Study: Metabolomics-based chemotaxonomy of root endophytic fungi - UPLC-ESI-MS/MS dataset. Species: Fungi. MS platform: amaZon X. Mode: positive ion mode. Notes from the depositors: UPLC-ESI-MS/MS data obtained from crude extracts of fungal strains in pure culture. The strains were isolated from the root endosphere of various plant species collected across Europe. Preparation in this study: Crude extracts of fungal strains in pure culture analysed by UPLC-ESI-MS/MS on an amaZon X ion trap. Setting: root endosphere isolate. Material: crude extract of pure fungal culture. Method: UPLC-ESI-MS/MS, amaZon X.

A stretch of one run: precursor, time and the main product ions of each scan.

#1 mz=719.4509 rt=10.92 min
mz	intensity %
261.099	3
576.419	2
601.081	2
603.136	2
647.170	3
655.211	10
656.151	4
657.191	3
665.282	5
666.277	2
683.237	40
684.228	17
685.239	5
699.207	3
700.217	4
701.259	100
702.215	43
703.182	9

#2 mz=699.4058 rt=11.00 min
mz	intensity %
285.194	2
447.162	15
448.183	3
449.241	1
681.270	100
682.199	47
683.264	9

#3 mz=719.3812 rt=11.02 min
mz	intensity %
576.471	3
603.052	3
645.369	11
646.471	3
647.104	3
655.289	9
656.259	3
665.229	7
675.262	4
681.343	4
683.234	29
684.223	19
699.241	11
700.256	6
701.219	100
702.191	42
703.229	7
717.301	3

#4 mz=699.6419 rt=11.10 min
mz	intensity %
285.162	1
419.159	7
420.144	2
447.182	2
448.226	1
681.267	100
682.245	41
683.223	11

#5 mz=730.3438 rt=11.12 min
mz	intensity %
348.026	8
376.043	7
450.052	10
468.060	100
469.007	26
478.084	5
479.064	10
493.992	6
496.094	38
496.543	8
497.069	16
686.119	55
687.014	19
710.171	8
712.152	100
713.206	35
728.263	14
728.565	11

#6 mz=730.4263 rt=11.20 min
mz	intensity %
263.106	10
468.057	68
469.098	22
494.131	6
496.100	59
496.579	8
497.106	12
497.597	7
586.170	8
649.384	11
682.206	8
684.949	7
686.069	42
687.032	24
710.356	10
711.413	9
712.197	100
713.174	45

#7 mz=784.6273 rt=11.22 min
mz	intensity %
691.134	54
691.780	14
692.152	34
693.103	21
721.188	85
734.479	17
735.072	100
735.619	17
736.093	53
736.961	25
747.438	34
763.300	19
764.940	22
766.586	14
779.418	20
781.347	22
781.525	16
782.555	14

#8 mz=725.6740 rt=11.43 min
mz	intensity %
285.084	2
445.144	8
446.120	2
447.211	6
448.259	1
707.301	100
708.222	41
709.295	14

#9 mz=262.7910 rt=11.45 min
mz	intensity %
123.086	100
124.098	9
149.043	32
151.057	10
161.099	36
163.076	91
164.104	9
165.084	13
175.076	17
177.085	35
178.116	6
189.017	9
191.072	9
233.171	61
234.139	5
235.157	39
243.116	23
245.077	25

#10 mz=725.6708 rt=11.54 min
mz	intensity %
283.137	2
285.219	1
445.162	7
446.151	1
447.200	6
448.164	2
707.339	100
708.268	45
709.244	12

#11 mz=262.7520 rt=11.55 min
mz	intensity %
123.084	100
149.076	28
151.039	12
161.065	23
163.066	45
164.060	6
165.029	11
175.061	28
177.099	22
179.043	5
189.076	9
191.077	24
203.105	5
233.160	15
235.151	22
243.086	28
244.099	5
245.155	25

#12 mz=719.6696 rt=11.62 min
mz	intensity %
541.025	2
601.135	3
603.051	3
637.332	2
651.191	2
655.195	12
656.187	5
657.207	4
665.202	7
666.205	3
667.244	2
675.250	2
683.221	41
684.231	20
685.195	5
701.270	100
702.203	43
703.216	15

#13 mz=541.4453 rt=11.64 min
mz	intensity %
163.117	7
175.092	3
177.017	4
189.070	2
191.034	10
201.074	2
233.165	5
243.147	8
244.046	2
261.122	100
262.124	12
263.151	15
264.150	4
279.125	5
281.177	3
523.178	16
524.354	13
525.340	4

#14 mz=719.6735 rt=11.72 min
mz	intensity %
261.165	3
263.159	7
576.496	6
603.085	3
613.193	2
637.221	2
655.231	9
656.206	5
657.327	5
665.241	8
666.225	3
675.225	2
683.223	37
684.189	20
685.200	6
701.229	100
702.228	44
703.267	14

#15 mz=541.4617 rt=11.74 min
mz	intensity %
163.097	7
176.992	5
191.038	11
201.147	4
233.145	5
243.093	10
261.110	100
262.105	14
263.144	20
264.086	4
327.133	5
479.332	6
480.418	4
483.261	4
504.138	3
522.267	6
523.252	21
524.256	14

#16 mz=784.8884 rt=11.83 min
mz	intensity %
359.244	35
447.164	54
648.366	24
735.884	28
758.206	25
763.545	34
764.174	23
765.457	32
766.348	50
766.949	31
767.366	85
768.312	29
772.927	32
778.419	23
779.510	100
781.374	44
782.435	63
783.210	35

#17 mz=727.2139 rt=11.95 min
mz	intensity %
285.157	1
286.106	1
447.179	13
448.149	2
709.305	100
710.267	41
711.267	5

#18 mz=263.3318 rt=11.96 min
mz	intensity %
123.086	100
124.081	7
137.063	2
149.065	28
151.033	8
161.083	19
162.085	3
163.068	22
164.099	2
165.054	6
175.081	24
177.105	5
189.047	5
203.062	2
235.134	34
236.167	2
245.131	24
246.115	3

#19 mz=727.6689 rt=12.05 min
mz	intensity %
285.170	2
447.178	12
448.094	2
449.238	1
709.294	100
710.255	46
711.295	12

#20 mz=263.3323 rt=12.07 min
mz	intensity %
123.069	100
124.117	6
136.984	2
149.067	31
150.094	4
151.049	9
161.074	23
162.073	3
163.074	21
165.077	10
175.036	23
177.072	5
189.059	4
207.058	2
235.147	24
236.152	2
245.155	31
246.143	4

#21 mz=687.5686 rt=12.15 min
mz	intensity %
263.185	97
264.173	10
305.201	12
306.115	2
329.103	6
359.158	11
360.171	2
371.195	5
389.184	3
407.245	21
408.127	4
425.173	100
426.170	17
525.163	7
667.557	11
668.555	5
669.057	3
669.300	2

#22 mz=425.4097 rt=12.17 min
mz	intensity %
263.131	100
264.176	22
281.152	85
282.185	13
284.341	15
305.186	36
306.178	7
315.170	9
329.148	44
330.102	8
345.145	10
359.166	86
360.147	19
371.145	29
372.133	7
389.195	22
407.191	53
408.091	8

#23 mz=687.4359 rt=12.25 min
mz	intensity %
263.149	90
264.235	6
305.130	15
306.180	2
329.150	7
359.188	6
360.191	3
371.153	3
407.204	13
425.191	100
426.212	18
427.235	3
525.122	6
649.337	2
667.655	23
668.573	5
669.167	7
685.353	3

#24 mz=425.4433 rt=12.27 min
mz	intensity %
244.237	6
263.170	97
264.166	19
281.183	91
282.137	10
305.162	37
310.119	9
315.172	10
327.347	6
329.151	49
330.135	13
345.224	7
359.147	100
360.169	24
371.148	37
389.122	18
407.178	58
408.139	13

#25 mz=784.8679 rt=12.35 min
mz	intensity %
263.169	80
497.116	33
502.323	42
503.113	100
513.198	33
520.272	42
676.084	39
737.364	49
739.339	39
756.272	35
764.660	39
765.126	65
766.388	37
767.261	55
768.375	37
780.420	46
781.494	63
782.534	39

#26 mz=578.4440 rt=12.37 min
mz	intensity %
236.062	45
241.148	10
264.273	12
300.254	14
335.184	13
337.166	12
339.177	18
433.152	30
434.272	12
435.255	12
479.161	100
480.079	27
531.291	11
532.250	18
533.226	20
541.156	12
560.320	47
561.336	24

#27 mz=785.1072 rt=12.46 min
mz	intensity %
263.172	69
503.190	20
522.320	20
529.396	22
543.149	23
614.358	18
748.374	20
762.175	25
762.422	18
762.787	31
764.219	19
765.353	20
766.329	19
767.242	34
779.488	100
780.403	44
781.510	57
782.364	30

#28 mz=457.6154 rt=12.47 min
mz	intensity %
212.247	22
261.140	4
263.121	2
283.283	2
315.136	3
329.204	3
357.110	2
366.414	100
367.412	25
376.216	4
391.128	2
395.148	3
411.147	2
423.313	2
438.367	5
439.346	9
440.384	3
441.307	2

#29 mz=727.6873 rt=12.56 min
mz	intensity %
285.171	2
447.217	16
448.174	3
449.192	2
709.315	100
710.273	49
711.316	12

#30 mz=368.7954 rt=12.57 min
mz	intensity %
133.052	5
149.053	13
203.120	17
210.084	6
237.147	9
259.058	18
275.051	4
301.271	6
310.178	12
324.329	100
325.364	7
326.961	36
333.209	6
335.213	5
348.866	4
349.378	6
351.144	21
352.398	11

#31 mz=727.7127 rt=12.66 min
mz	intensity %
285.104	2
447.193	12
448.184	3
709.321	100
710.252	50
711.248	11

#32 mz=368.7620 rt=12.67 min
mz	intensity %
119.115	16
135.135	12
160.084	11
175.150	12
218.246	11
228.203	18
243.160	13
309.022	12
322.008	14
324.329	64
325.343	25
344.933	14
349.255	8
350.302	100
350.900	9
351.282	14
352.276	23
364.961	14

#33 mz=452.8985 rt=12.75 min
mz	intensity %
184.177	6
212.226	2
235.163	2
239.108	2
240.020	2
244.226	3
310.369	10
311.177	2
312.361	100
313.387	30
314.279	2
370.898	2
407.225	2
411.185	3
433.124	3
434.269	2
435.246	9
436.238	3

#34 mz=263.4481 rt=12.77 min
mz	intensity %
123.104	100
124.072	7
149.054	25
149.985	2
151.016	8
161.036	22
162.073	2
163.067	21
165.045	7
175.073	18
177.075	5
179.080	2
189.069	5
203.028	3
235.148	31
236.168	3
243.871	2
245.119	13

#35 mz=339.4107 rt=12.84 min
mz	intensity %
149.112	5
171.178	4
177.167	4
185.169	5
191.211	4
195.153	5
199.159	7
213.132	7
223.211	5
227.172	9
241.236	10
255.241	10
269.277	7
283.196	6
303.299	36
304.350	5
321.294	100
322.306	16

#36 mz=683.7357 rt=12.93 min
mz	intensity %
285.133	100
286.126	16
287.065	3
327.122	1
328.908	1
358.049	1
369.194	1
411.151	1
429.218	2
447.143	26
448.174	6
521.285	20
522.257	5
563.929	1
666.587	15
667.597	1
678.305	1
678.463	2

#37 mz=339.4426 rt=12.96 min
mz	intensity %
135.084	10
177.213	7
186.153	6
195.165	17
213.070	9
214.084	6
255.077	19
263.928	10
269.086	8
296.282	13
297.284	9
298.305	16
303.333	32
304.125	8
320.117	7
321.267	100
321.977	7
322.326	24

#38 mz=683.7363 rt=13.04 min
mz	intensity %
282.084	2
285.139	100
286.122	19
329.129	1
357.106	2
358.137	1
362.836	2
420.272	1
421.209	2
447.174	23
448.148	6
449.189	2
521.253	16
522.206	5
567.293	2
619.554	2
666.555	15
667.648	3

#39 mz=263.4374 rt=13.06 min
mz	intensity %
123.098	100
124.056	9
137.058	2
147.119	2
149.036	30
151.083	6
161.034	16
162.073	2
163.082	18
165.075	5
175.040	15
176.130	3
177.044	4
189.112	8
235.138	25
236.195	2
245.128	25
246.087	3

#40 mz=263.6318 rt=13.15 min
mz	intensity %
123.090	100
124.107	6
149.060	30
151.055	10
151.962	3
161.054	29
162.004	3
163.105	25
165.006	12
175.077	22
176.103	3
177.067	6
189.053	6
235.157	43
236.226	3
243.835	7
245.128	43
247.135	4

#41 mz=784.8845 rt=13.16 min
mz	intensity %
263.172	33
522.328	42
527.348	60
529.241	39
601.428	35
644.273	38
685.352	41
720.172	32
729.225	42
736.123	36
737.330	31
739.181	100
748.263	34
765.326	74
766.777	45
767.328	48
780.644	47
782.343	98

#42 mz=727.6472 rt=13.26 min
mz	intensity %
285.166	3
447.183	12
448.184	4
709.313	100
710.257	50
711.262	12

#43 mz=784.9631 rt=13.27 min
mz	intensity %
263.149	62
384.210	54
447.157	50
499.359	40
523.284	52
529.275	60
530.333	40
665.149	40
679.397	47
737.393	50
739.186	100
755.551	46
761.224	41
765.295	87
766.312	77
767.527	57
779.540	38
782.429	81

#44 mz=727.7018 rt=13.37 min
mz	intensity %
285.183	2
447.170	13
448.136	4
709.344	100
710.262	43
711.284	12

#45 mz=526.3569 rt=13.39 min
mz	intensity %
256.282	11
257.080	12
263.113	52
270.267	68
271.205	12
283.257	100
284.305	14
327.101	21
339.173	14
399.197	10
447.230	20
451.388	12
485.083	16
491.351	10
507.235	50
508.416	12
509.330	27
510.346	14

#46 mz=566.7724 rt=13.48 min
mz	intensity %
284.264	2
340.963	3
341.301	51
342.313	12
359.081	3
359.359	3
385.736	3
386.208	4
387.230	100
387.713	29
388.186	31
388.722	15
389.258	9
415.155	5
507.307	6
508.089	3
510.243	2
551.219	4

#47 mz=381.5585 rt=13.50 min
mz	intensity %
123.053	28
192.147	53
250.241	27
262.991	51
264.321	59
335.147	33
337.658	51
339.234	100
340.210	44
341.006	35
342.147	26
359.171	79
360.243	35
362.429	45
362.870	24
363.422	42
364.080	39
364.928	34

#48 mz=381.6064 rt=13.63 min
mz	intensity %
176.116	17
227.139	32
238.918	25
263.186	28
273.147	27
312.931	19
322.244	31
323.115	17
326.084	25
334.713	15
337.203	31
339.115	100
340.303	18
344.836	19
353.028	33
363.254	52
364.055	22
365.835	16

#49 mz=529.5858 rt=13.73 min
mz	intensity %
180.960	29
191.006	35
263.206	26
349.137	34
460.365	28
463.011	32
471.238	67
473.244	38
483.158	60
483.366	30
484.343	29
485.288	47
486.250	38
493.310	26
495.208	27
511.219	72
512.433	100
513.142	32

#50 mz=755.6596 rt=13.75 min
mz	intensity %
285.177	3
447.178	19
448.188	5
709.314	100
710.269	42
711.269	8
712.311	1

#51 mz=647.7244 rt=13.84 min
mz	intensity %
235.034	7
273.117	3
291.084	8
329.135	10
330.105	5
347.168	12
385.191	31
386.272	8
441.253	100
442.243	18
443.235	2
479.244	3
527.438	16
528.362	9
535.250	5
567.339	3
591.319	40
592.266	14

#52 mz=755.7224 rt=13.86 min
mz	intensity %
285.135	3
323.179	1
447.188	17
448.149	4
457.397	1
485.209	1
709.297	100
710.252	49
711.273	11
712.277	3
713.310	4
714.334	1
719.417	1
753.464	4

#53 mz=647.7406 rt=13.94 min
mz	intensity %
235.045	10
291.108	12
329.167	17
347.146	14
367.268	4
385.201	29
386.205	10
441.271	100
442.257	32
443.259	4
527.346	18
528.409	7
535.215	3
567.380	3
591.296	48
592.296	19
593.362	4
645.383	8

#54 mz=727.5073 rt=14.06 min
mz	intensity %
285.110	3
447.191	14
448.172	4
707.206	1
708.384	1
709.324	100
710.268	41
711.251	9
725.447	2

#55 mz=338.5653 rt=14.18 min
mz	intensity %
121.149	5
123.143	9
135.136	8
149.134	11
163.204	5
170.134	6
177.137	10
184.190	6
191.207	8
205.185	6
212.197	7
233.249	6
254.185	6
268.312	8
303.308	96
304.267	23
321.297	100
322.290	19

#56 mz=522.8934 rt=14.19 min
mz	intensity %
266.126	3
268.318	4
270.332	62
271.286	12
283.149	7
298.359	100
352.292	3
368.157	3
396.744	3
463.352	3
477.319	8
478.148	4
479.181	3
481.243	4
483.126	3
503.225	3
505.422	5
506.286	3

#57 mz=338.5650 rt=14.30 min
mz	intensity %
109.147	6
121.140	6
135.088	9
137.118	5
149.114	14
153.126	7
163.135	11
165.167	5
177.113	5
205.177	7
219.280	5
240.200	6
254.272	10
268.306	5
303.302	88
304.284	18
321.316	100
322.256	17

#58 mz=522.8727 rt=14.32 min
mz	intensity %
270.314	84
271.282	24
298.342	100
299.312	18
322.175	12
350.173	8
351.212	8
365.169	7
367.236	8
377.271	9
477.064	8
477.325	19
479.105	8
482.267	12
503.223	7
505.196	18
507.337	11
521.276	8

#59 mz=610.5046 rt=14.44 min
mz	intensity %
266.923	2
268.932	9
269.981	1
271.010	1
284.942	4
285.930	2
324.266	2
355.029	100
356.013	33
357.002	18
371.059	3
371.900	1
414.933	3
521.457	1
565.462	2
573.299	1
593.317	4
594.140	1

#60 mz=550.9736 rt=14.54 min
mz	intensity %
227.180	3
260.991	2
296.227	6
298.359	100
299.360	26
300.296	2
379.127	2
382.693	2
461.379	2
465.206	2
491.411	3
504.269	2
505.261	2
507.227	2
533.193	2
534.457	2
535.320	7
549.239	2

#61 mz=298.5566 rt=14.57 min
mz	intensity %
102.085	20
174.928	35
179.974	53
200.928	47
223.085	24
224.897	41
229.115	21
230.865	17
256.086	33
271.928	20
276.741	30
279.208	64
279.701	29
280.092	100
281.002	43
281.179	24
282.112	32
296.097	34

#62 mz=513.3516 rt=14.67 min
mz	intensity %
231.041	14
233.053	9
255.052	15
256.144	17
258.054	9
261.022	7
283.329	15
323.205	7
327.163	47
396.221	7
458.081	13
467.520	8
471.240	7
495.144	18
495.357	21
496.323	16
504.878	8
511.364	100

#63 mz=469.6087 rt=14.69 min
mz	intensity %
168.084	24
283.206	100
300.237	58
337.171	27
339.127	47
369.287	34
386.160	35
409.373	37
413.252	30
421.221	29
423.230	59
427.236	42
450.291	33
451.044	53
451.340	68
452.442	31
453.385	46
467.411	23

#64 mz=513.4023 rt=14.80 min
mz	intensity %
233.108	12
256.256	17
283.197	32
284.120	12
285.135	12
311.252	15
327.149	67
328.164	18
414.135	15
458.157	36
466.226	12
469.354	16
477.357	15
493.364	17
495.255	74
496.336	19
497.341	15
511.366	100

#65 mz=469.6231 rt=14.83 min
mz	intensity %
230.225	18
239.092	24
283.177	51
299.147	18
311.150	19
335.110	14
339.142	21
341.169	19
409.367	14
423.398	21
425.228	15
426.238	15
450.445	28
451.003	25
451.281	100
452.267	36
453.149	14
467.318	98

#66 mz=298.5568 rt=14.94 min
mz	intensity %
168.178	37
179.962	28
186.084	25
186.928	22
198.834	27
200.928	32
213.991	34
225.053	73
226.272	28
242.119	44
252.216	53
252.804	53
253.900	25
270.156	66
277.308	45
278.996	83
279.222	25
280.135	100

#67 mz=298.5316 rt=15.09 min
mz	intensity %
129.115	15
168.116	23
179.966	30
180.122	26
186.943	47
199.958	27
228.273	22
239.178	42
253.073	100
254.972	41
256.165	31
263.116	24
268.282	36
269.272	31
279.230	39
279.893	45
280.099	87
281.078	42

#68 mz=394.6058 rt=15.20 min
mz	intensity %
115.156	1
118.123	2
119.053	1
134.124	100
135.143	11
170.103	2
210.141	1
211.113	1
252.148	3
282.188	5
308.129	2
322.201	25
323.217	58
324.256	7
336.280	1

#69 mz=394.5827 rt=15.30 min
mz	intensity %
134.123	97
135.151	8
199.105	9
211.072	7
227.114	6
251.143	7
253.171	7
267.157	18
268.144	100
269.174	35
282.267	6
283.292	6
308.231	6
309.226	9
322.211	29
323.235	58
324.201	11
335.230	19

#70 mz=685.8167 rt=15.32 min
mz	intensity %
349.241	29
354.959	23
427.147	31
429.963	32
445.309	23
472.715	28
515.152	42
515.366	83
556.834	26
557.460	29
626.242	27
640.298	32
651.491	42
667.447	32
679.457	33
681.391	29
683.323	100
683.556	61

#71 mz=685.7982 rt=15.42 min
mz	intensity %
246.991	45
360.272	39
371.119	44
392.147	53
428.241	35
431.115	38
492.272	55
515.271	43
584.304	57
598.772	36
605.241	54
619.117	36
657.615	38
662.931	42
666.740	51
679.616	39
681.530	52
683.359	100

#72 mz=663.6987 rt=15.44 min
mz	intensity %
495.275	13
496.282	6
551.306	67
552.283	28
553.297	6
607.308	100
608.253	36
609.285	5
661.427	1

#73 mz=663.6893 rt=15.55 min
mz	intensity %
377.161	1
462.175	1
489.287	2
495.274	13
496.270	5
497.272	1
543.472	1
550.298	1
551.289	60
552.285	21
553.269	4
607.292	100
608.299	36
609.358	6
646.122	1
661.226	1
661.475	3

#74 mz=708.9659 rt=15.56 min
mz	intensity %
387.213	1
429.337	1
551.267	3
552.271	1
607.346	27
608.307	12
609.361	3
641.485	2
663.389	100
664.332	44
665.045	1
665.334	8
707.385	5
